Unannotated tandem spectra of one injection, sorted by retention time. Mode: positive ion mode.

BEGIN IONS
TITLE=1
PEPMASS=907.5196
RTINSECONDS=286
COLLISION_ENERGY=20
495.170 4
541.208 14
542.210 8
543.209 4
569.203 76
570.204 38
571.204 15
600.227 7
601.226 8
602.227 4
628.217 46
629.222 100
630.225 53
631.223 22
819.512 4
820.505 4
879.526 7
880.536 4
907.521 19
END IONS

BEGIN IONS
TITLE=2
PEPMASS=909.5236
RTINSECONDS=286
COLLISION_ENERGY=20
541.211 12
542.210 20
543.215 6
569.204 70
570.204 74
571.204 37
572.207 12
601.234 12
602.234 13
603.224 6
628.213 36
629.221 98
629.273 6
630.226 100
631.224 45
632.230 17
820.505 6
880.529 10
881.529 4
907.504 5
907.548 6
909.517 14
END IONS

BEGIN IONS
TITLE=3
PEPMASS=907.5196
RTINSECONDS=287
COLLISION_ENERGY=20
495.163 3
541.207 18
542.212 8
543.201 3
569.203 73
570.206 41
571.205 18
600.218 5
601.229 11
602.224 4
628.215 51
629.222 100
630.225 51
631.220 19
819.497 5
820.525 3
879.518 8
880.515 4
881.526 4
907.529 21
END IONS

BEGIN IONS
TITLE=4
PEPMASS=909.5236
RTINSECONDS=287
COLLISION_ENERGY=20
495.168 4
541.208 18
542.212 15
543.213 9
569.203 66
570.205 71
571.204 41
572.208 15
601.222 13
602.228 8
628.191 10
628.226 23
629.223 97
630.223 100
631.227 55
632.230 14
820.492 6
821.514 5
880.532 13
881.525 9
907.511 6
909.524 22
END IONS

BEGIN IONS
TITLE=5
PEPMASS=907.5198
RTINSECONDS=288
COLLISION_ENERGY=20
495.160 4
541.208 17
542.211 5
569.202 72
570.202 47
571.198 18
600.234 6
601.237 8
602.227 6
628.217 50
629.222 100
630.226 58
631.222 25
819.501 5
820.520 6
879.530 8
880.539 6
881.508 5
907.518 28
END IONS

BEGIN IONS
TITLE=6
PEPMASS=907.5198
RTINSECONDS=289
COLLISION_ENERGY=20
541.211 9
542.210 9
569.200 67
570.191 14
570.210 30
571.188 9
571.223 8
600.228 4
601.225 8
602.216 3
628.218 56
629.219 100
630.224 52
631.220 18
819.505 5
820.494 3
879.525 7
881.518 3
907.518 21
END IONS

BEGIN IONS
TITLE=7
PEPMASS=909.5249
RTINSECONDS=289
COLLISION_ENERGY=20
530.192 10
541.208 16
542.208 11
569.180 12
569.203 43
569.226 13
570.203 72
571.204 43
601.223 21
603.229 6
628.209 18
629.220 100
630.222 96
631.212 40
631.239 21
632.221 5
820.504 6
879.523 6
880.518 13
881.543 6
907.520 14
909.537 7
END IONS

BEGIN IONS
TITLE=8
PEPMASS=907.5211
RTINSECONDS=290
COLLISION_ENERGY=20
495.159 5
541.193 10
541.232 8
569.202 75
570.213 35
571.196 18
573.238 5
597.195 9
600.224 8
601.206 6
601.228 13
602.218 8
602.255 5
603.239 6
628.212 41
629.223 100
630.219 58
631.222 22
631.254 9
879.519 7
880.493 16
907.514 12
END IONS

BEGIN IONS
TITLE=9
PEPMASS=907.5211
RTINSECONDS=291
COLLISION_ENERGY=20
541.205 24
569.125 7
569.198 100
570.195 27
570.222 17
571.194 10
597.195 7
598.163 5
600.214 6
601.240 6
628.005 10
628.199 17
628.231 67
629.199 48
629.231 73
630.228 69
630.367 14
631.206 6
631.234 12
817.617 8
880.539 9
888.538 5
END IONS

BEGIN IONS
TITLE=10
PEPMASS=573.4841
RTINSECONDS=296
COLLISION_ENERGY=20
121.074 11
131.089 8
133.095 9
135.120 6
147.119 16
159.110 6
163.146 5
188.144 8
189.154 6
202.108 5
239.228 5
244.212 5
315.193 7
357.243 6
379.405 8
557.854 16
573.481 100
END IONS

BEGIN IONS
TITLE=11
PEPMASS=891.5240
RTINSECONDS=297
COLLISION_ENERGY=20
481.180 3
482.195 6
555.222 99
556.226 46
557.227 21
582.214 3
583.214 28
584.229 15
585.245 3
614.237 74
615.241 100
616.241 51
617.250 16
891.525 48
END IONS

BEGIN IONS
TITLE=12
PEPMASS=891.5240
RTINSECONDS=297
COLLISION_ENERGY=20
481.199 4
483.193 5
555.221 81
556.221 54
557.227 21
558.224 7
582.210 4
583.221 22
584.215 8
585.215 9
614.234 60
615.243 100
616.243 58
617.245 14
831.488 6
891.522 42
END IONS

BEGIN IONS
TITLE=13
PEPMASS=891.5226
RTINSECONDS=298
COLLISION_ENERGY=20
481.188 7
555.225 99
556.225 49
557.226 22
583.213 17
583.241 3
584.221 9
587.246 4
614.235 63
615.241 100
616.240 51
617.240 24
832.510 3
891.521 37
END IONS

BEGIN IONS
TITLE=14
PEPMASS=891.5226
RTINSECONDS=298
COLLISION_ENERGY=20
207.999 3
481.186 7
555.225 81
556.224 44
557.214 7
557.233 11
558.228 4
582.201 3
583.211 15
583.239 6
584.223 11
585.232 7
614.235 78
615.244 100
616.245 57
617.245 25
832.489 4
891.527 52
END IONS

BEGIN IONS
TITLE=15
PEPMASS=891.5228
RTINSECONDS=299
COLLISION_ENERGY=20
481.192 3
482.190 5
555.223 87
556.224 38
556.243 18
557.224 20
583.211 20
584.226 10
585.231 5
614.234 72
615.239 100
616.246 54
617.240 19
832.520 3
891.527 44
END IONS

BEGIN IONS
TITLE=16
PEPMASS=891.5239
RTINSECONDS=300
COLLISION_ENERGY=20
483.180 3
555.225 56
556.230 34
557.223 17
564.872 5
582.195 9
583.221 18
584.222 10
585.227 5
614.131 4
614.237 79
615.133 3
615.239 100
616.250 44
617.220 15
617.258 6
891.524 40
END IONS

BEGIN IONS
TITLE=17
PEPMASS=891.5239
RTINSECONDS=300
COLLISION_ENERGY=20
481.185 6
555.217 100
556.219 19
556.242 31
557.221 22
558.192 4
583.217 14
583.246 7
584.237 3
614.239 75
615.235 78
616.246 45
616.279 13
617.246 15
618.189 3
618.230 4
648.948 4
891.528 37
END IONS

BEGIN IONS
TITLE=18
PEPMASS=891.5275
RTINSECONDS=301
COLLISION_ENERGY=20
481.192 11
482.205 3
555.225 91
556.227 39
557.211 4
557.233 5
582.215 3
583.194 3
583.215 9
584.213 6
585.210 3
604.381 4
614.237 78
614.257 37
615.245 100
616.244 46
617.195 4
617.231 21
618.279 6
628.502 8
831.536 4
891.525 42
END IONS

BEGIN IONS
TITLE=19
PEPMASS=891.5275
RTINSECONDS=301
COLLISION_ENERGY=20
413.171 4
481.194 22
482.195 6
555.211 42
555.237 25
555.554 3
556.221 50
557.194 3
557.228 15
557.268 3
583.214 17
614.161 4
614.219 48
614.245 49
615.136 4
615.194 10
615.240 100
616.241 79
617.204 4
617.246 21
617.266 8
891.516 24
END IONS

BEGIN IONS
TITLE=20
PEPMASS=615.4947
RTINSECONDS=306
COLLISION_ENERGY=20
105.074 2
119.090 2
133.094 2
149.117 3
157.109 1
276.185 3
292.304 4
303.230 2
313.235 2
314.271 4
314.292 2
339.269 2
339.288 1
340.254 5
359.241 2
359.259 5
427.289 2
443.446 2
563.460 1
578.523 2
579.502 1
615.492 100
END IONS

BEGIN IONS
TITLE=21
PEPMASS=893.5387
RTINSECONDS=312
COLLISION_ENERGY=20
481.189 3
555.224 100
556.227 50
557.225 23
583.219 22
584.223 12
585.219 4
614.234 40
615.242 76
616.244 41
617.238 11
617.263 6
893.538 38
END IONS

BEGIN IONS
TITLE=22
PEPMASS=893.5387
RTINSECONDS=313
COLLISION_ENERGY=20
481.186 3
555.224 100
556.226 50
557.226 21
583.218 22
584.221 11
585.218 5
614.238 32
615.244 80
616.247 41
617.245 16
833.529 3
893.541 39
END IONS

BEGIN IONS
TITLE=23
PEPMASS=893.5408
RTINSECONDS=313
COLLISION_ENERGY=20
481.185 3
555.223 100
556.226 49
557.225 22
558.225 3
583.217 23
584.220 11
585.221 5
614.237 33
615.242 86
616.245 43
617.244 16
893.540 41
END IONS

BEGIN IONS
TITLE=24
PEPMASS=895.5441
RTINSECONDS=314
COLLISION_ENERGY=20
481.184 3
482.192 4
555.224 78
556.226 100
557.225 57
558.227 15
583.218 18
584.220 21
585.218 12
586.220 5
614.237 22
615.242 77
616.245 82
617.244 43
618.247 12
834.521 4
893.541 11
895.545 34
END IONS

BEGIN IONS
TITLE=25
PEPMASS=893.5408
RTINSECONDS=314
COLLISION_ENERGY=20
481.185 4
555.223 100
556.225 50
557.225 22
558.225 3
583.218 24
584.219 13
585.220 5
614.237 36
615.243 88
616.245 44
617.246 17
893.541 43
END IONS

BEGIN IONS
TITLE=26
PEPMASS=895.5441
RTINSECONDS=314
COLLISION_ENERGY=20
481.186 3
482.189 4
555.223 77
556.226 100
557.225 56
558.226 18
583.217 18
584.219 25
585.219 13
586.223 4
614.237 22
615.242 79
616.245 92
617.244 46
618.248 13
834.525 4
893.540 12
895.543 39
END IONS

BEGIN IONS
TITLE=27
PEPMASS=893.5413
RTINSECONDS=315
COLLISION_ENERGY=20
481.187 4
555.223 100
556.225 49
557.225 21
558.229 3
583.218 22
584.219 13
585.218 5
614.236 40
615.243 89
616.245 43
617.244 18
893.541 44
END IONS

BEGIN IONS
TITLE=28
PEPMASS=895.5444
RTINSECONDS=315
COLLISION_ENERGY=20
481.186 4
482.187 5
555.223 78
556.225 100
557.225 55
558.224 18
583.217 19
584.220 24
585.218 13
586.217 5
614.237 24
615.243 78
616.245 94
617.245 47
618.246 13
834.522 4
893.541 13
895.544 38
END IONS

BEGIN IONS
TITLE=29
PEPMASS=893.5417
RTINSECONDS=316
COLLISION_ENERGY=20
481.187 5
555.223 100
556.226 49
557.224 23
558.225 3
582.210 3
583.217 23
584.220 12
585.219 5
614.237 45
615.243 91
616.243 47
617.244 18
893.540 43
END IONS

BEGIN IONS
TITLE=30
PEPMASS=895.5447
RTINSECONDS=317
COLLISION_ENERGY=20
481.186 4
482.190 5
483.190 4
555.223 73
556.225 100
557.224 53
558.225 17
583.217 18
584.220 24
585.219 12
586.219 4
614.237 22
615.242 76
616.244 93
617.243 44
618.246 12
834.516 4
893.539 13
895.543 37
END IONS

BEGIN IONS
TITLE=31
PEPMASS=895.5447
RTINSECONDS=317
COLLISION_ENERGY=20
481.190 4
482.193 6
483.192 3
555.224 78
556.226 100
557.225 55
558.227 16
583.218 19
584.221 24
585.218 14
586.219 4
614.237 24
615.243 81
616.245 96
617.246 47
618.245 13
834.524 4
893.542 12
895.546 39
END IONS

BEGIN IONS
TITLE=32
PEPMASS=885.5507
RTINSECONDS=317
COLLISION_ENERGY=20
547.138 4
547.210 13
547.234 63
548.218 19
548.265 11
579.271 13
580.270 4
606.230 10
606.263 11
607.260 100
608.257 17
608.284 13
885.546 86
END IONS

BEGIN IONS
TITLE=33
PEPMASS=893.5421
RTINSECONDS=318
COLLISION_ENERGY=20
481.185 5
555.223 100
556.226 49
557.225 22
558.226 3
582.213 3
583.218 23
584.220 12
585.221 5
614.237 47
615.243 90
616.244 48
617.245 18
893.541 46
END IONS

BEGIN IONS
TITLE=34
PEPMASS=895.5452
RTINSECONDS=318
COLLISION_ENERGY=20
481.187 4
482.189 5
483.190 3
555.224 76
556.226 100
557.224 54
558.226 17
583.217 18
584.219 24
585.218 13
586.218 4
614.237 23
615.241 81
616.244 95
617.245 48
618.247 13
834.521 4
893.542 13
895.542 38
END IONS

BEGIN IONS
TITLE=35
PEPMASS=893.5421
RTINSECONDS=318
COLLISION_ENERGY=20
481.188 4
555.224 100
556.227 48
557.225 23
558.227 3
582.212 3
583.218 23
584.220 12
585.218 5
614.237 47
615.243 93
616.244 47
617.244 18
833.519 3
893.539 47
END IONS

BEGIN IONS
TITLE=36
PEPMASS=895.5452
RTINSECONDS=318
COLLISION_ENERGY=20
481.190 4
482.192 5
483.194 4
555.224 77
556.227 100
557.226 53
558.228 17
583.219 18
584.222 24
585.221 13
586.223 4
614.238 24
615.243 80
616.246 95
617.245 47
618.247 14
834.534 3
893.541 13
895.545 38
END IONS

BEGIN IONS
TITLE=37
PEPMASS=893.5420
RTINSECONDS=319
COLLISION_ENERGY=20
481.187 4
555.223 100
556.226 47
557.225 21
558.227 3
582.210 3
583.217 22
584.220 12
585.219 5
614.237 45
615.243 90
616.244 45
617.244 17
893.541 43
END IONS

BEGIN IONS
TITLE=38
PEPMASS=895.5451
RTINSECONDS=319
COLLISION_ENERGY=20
481.188 3
482.189 5
483.192 4
555.223 77
556.225 100
557.225 53
558.226 15
583.219 17
584.220 24
585.220 12
586.219 4
614.237 24
615.242 83
616.245 94
617.245 48
618.245 12
834.525 4
893.541 12
895.544 40
END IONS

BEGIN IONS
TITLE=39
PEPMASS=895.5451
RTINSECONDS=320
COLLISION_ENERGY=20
481.189 4
482.190 4
483.189 4
555.223 77
556.226 100
557.224 57
558.226 15
583.215 18
584.221 25
585.219 14
586.217 4
614.236 24
615.242 82
616.245 96
617.244 48
618.247 15
834.525 4
893.539 13
895.543 43
END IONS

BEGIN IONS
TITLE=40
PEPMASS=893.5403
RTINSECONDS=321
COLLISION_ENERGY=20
481.189 3
555.224 100
556.225 51
557.226 22
582.210 3
583.219 24
584.219 13
585.222 5
614.235 48
615.242 94
616.244 48
617.247 19
893.542 43
END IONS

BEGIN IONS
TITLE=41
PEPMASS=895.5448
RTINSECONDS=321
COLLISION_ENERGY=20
481.188 4
482.189 4
483.191 3
555.225 75
556.226 100
557.224 55
558.224 18
583.219 19
584.221 24
585.221 13
586.219 4
614.236 26
615.242 90
616.159 3
616.246 99
617.245 47
618.245 13
834.522 4
893.544 15
895.545 42
END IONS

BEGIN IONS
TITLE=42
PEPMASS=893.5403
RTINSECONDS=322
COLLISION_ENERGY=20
481.187 3
555.223 100
556.226 49
557.224 20
558.221 3
582.213 3
583.218 22
584.220 12
585.221 6
614.237 48
615.243 89
616.245 50
617.243 19
833.513 4
893.542 47
END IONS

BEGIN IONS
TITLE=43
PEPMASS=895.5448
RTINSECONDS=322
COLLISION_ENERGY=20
481.179 4
483.188 4
555.224 73
556.225 100
557.223 56
558.223 15
583.202 7
583.226 12
584.219 29
585.217 10
586.216 4
614.220 11
614.246 12
615.241 85
616.245 94
617.243 49
618.248 13
834.513 4
893.543 12
895.543 39
END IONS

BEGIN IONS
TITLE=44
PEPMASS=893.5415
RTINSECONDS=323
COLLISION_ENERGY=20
481.184 5
555.223 89
556.226 46
557.218 23
558.235 4
583.213 22
584.213 11
585.222 4
614.236 57
615.242 100
616.244 49
617.247 22
833.536 4
893.539 57
END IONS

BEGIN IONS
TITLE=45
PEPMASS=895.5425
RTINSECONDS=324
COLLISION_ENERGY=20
184.073 4
446.068 4
555.224 58
556.226 89
557.220 57
558.207 12
583.221 20
584.226 22
585.217 7
586.223 7
614.232 24
615.241 74
616.186 6
616.243 100
616.271 22
617.243 42
618.254 5
753.633 5
779.405 6
893.527 28
893.701 6
895.550 44
END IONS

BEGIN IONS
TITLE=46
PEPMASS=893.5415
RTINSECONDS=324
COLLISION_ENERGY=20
424.787 6
481.172 3
483.193 3
539.202 4
555.224 88
556.229 36
557.193 4
557.227 16
583.214 27
584.211 10
584.238 5
585.221 4
614.142 4
614.227 30
614.248 26
615.240 100
616.157 3
616.239 49
617.224 4
617.255 9
834.522 4
893.543 27
END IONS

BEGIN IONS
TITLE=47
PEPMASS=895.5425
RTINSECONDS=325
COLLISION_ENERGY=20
331.265 4
332.930 5
555.220 62
556.228 100
557.216 40
557.246 14
558.231 11
583.226 18
584.220 22
585.218 8
586.201 6
614.239 19
615.234 33
615.258 34
616.242 93
617.240 39
617.269 10
618.223 18
618.253 9
893.545 8
893.632 7
895.550 22
END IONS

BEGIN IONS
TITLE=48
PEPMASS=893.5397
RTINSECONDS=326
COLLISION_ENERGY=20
529.224 4
555.225 88
556.209 21
556.233 35
557.183 11
557.232 13
583.206 15
583.236 6
584.226 8
585.208 7
614.231 52
615.181 10
615.243 100
616.245 48
617.247 20
833.514 7
893.539 44
END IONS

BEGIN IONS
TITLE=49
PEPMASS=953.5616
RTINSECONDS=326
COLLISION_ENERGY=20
555.215 20
588.252 56
589.256 16
601.221 14
615.244 27
616.244 22
616.288 14
617.236 20
629.219 100
630.224 21
631.217 16
647.186 13
675.249 15
675.275 11
676.297 11
822.504 12
866.514 17
893.537 10
907.513 11
907.555 9
909.528 10
953.571 50
END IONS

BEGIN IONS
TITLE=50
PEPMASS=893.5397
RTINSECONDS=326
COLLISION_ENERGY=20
424.810 5
481.180 10
498.197 7
555.220 99
555.405 8
556.226 78
557.223 20
557.250 14
583.191 5
583.224 15
584.207 6
584.227 6
584.253 5
585.226 6
614.239 92
615.153 5
615.240 100
616.235 44
616.260 28
617.232 8
617.257 7
893.538 75
END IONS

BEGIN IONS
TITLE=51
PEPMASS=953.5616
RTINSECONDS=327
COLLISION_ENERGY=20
556.218 13
588.251 100
589.242 12
589.262 26
590.246 13
601.220 18
615.231 14
615.256 33
616.243 32
616.266 28
617.255 17
629.207 26
629.229 35
630.236 21
674.232 16
675.259 30
868.569 16
893.554 13
894.527 11
895.531 18
907.563 11
953.548 39
END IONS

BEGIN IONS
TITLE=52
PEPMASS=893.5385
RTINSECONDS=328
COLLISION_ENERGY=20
481.163 4
555.174 5
555.219 100
556.223 52
557.220 14
583.216 21
584.220 7
585.211 7
614.169 4
614.235 31
615.239 83
616.250 51
617.221 5
617.249 10
833.496 3
893.551 29
END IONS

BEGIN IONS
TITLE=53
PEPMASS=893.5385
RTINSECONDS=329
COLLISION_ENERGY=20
184.075 7
387.298 4
513.213 11
555.204 35
555.224 100
556.225 57
557.221 26
558.244 4
583.167 4
583.221 42
584.209 15
584.238 17
585.213 8
598.227 5
614.238 69
615.237 98
616.236 50
616.283 7
617.233 11
617.267 6
618.249 6
893.528 28
END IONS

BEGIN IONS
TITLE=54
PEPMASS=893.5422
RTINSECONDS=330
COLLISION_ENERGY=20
387.306 39
545.620 9
555.198 25
555.228 100
556.229 35
556.252 19
557.219 21
582.205 9
583.204 9
583.241 7
584.220 10
585.224 12
614.218 15
614.240 30
614.275 16
615.010 7
615.238 86
615.268 19
616.235 30
616.267 12
617.246 14
893.532 50
END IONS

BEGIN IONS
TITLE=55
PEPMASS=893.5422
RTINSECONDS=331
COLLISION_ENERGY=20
425.795 7
481.196 4
482.198 4
514.450 4
555.122 4
555.173 4
555.224 86
556.226 57
557.221 17
557.272 22
558.227 8
569.228 7
583.225 15
584.223 9
614.244 57
615.244 100
615.288 22
616.238 71
617.235 7
753.617 4
794.495 10
893.545 37
END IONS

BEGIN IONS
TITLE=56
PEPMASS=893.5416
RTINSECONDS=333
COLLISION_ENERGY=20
481.189 7
482.183 4
555.223 75
556.225 37
557.225 17
583.219 4
614.170 3
614.236 99
615.242 100
616.241 52
617.241 13
893.543 27
END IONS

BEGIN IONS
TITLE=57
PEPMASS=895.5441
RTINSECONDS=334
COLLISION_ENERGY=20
482.183 5
483.194 4
555.223 50
556.225 59
557.225 35
558.192 4
558.228 7
583.219 3
614.234 59
615.189 6
615.240 100
616.241 90
617.242 36
618.242 10
893.534 7
895.544 16
END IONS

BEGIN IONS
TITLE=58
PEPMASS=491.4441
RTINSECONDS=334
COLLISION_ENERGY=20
111.003 2
113.023 1
139.076 1
209.153 6
211.139 1
225.143 2
225.151 1
237.137 1
239.176 1
251.175 1
253.138 1
268.191 1
324.355 1
337.266 1
351.304 1
365.316 1
366.707 1
379.304 2
379.317 1
408.350 1
435.368 1
491.444 100
END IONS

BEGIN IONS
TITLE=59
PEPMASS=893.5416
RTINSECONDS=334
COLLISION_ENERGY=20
481.189 5
555.222 76
556.225 35
557.226 18
614.235 100
615.240 99
616.241 45
617.243 15
893.540 24
END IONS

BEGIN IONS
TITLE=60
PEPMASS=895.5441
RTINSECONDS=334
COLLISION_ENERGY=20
481.190 4
482.187 6
483.189 3
555.222 41
556.225 54
557.223 35
558.216 5
558.237 5
614.235 53
615.240 100
616.242 84
617.241 37
618.244 9
893.542 4
895.546 12
END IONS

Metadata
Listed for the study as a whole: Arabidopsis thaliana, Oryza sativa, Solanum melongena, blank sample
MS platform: Waters XEVO-G2QTOF
Project: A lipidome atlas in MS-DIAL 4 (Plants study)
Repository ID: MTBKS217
